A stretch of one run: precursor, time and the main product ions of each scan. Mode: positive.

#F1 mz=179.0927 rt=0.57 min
58.0268   30 | 82.9193   29 | 103.9199   28 | 133.1004   90 | 136.1627   29 | 137.0820   52 | 143.0838   29 | 151.0748   55 | 155.9325   28 | 161.0584   30 | 161.0958   100

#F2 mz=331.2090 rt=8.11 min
285.1204   1 | 331.2093   100

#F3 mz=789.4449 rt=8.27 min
789.4448   100

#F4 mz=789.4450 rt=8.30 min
122.0715   2 | 789.4446   100

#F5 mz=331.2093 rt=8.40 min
229.1826   1 | 331.2097   100

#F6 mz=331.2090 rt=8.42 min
229.1827   1 | 331.2099   100

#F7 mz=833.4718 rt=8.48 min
122.0703   1 | 833.4717   100

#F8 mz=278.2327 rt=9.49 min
218.1172   61 | 246.1120   73 | 260.1084   100

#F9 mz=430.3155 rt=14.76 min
388.2368   100

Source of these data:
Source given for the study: environmental samples
MS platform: Q Exactive
Preparation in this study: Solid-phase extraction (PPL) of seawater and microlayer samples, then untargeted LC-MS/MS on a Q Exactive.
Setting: seaspray mesocosm
Extract: solid-phase extraction (PPL)
Material: dissolved organic matter
Dataset: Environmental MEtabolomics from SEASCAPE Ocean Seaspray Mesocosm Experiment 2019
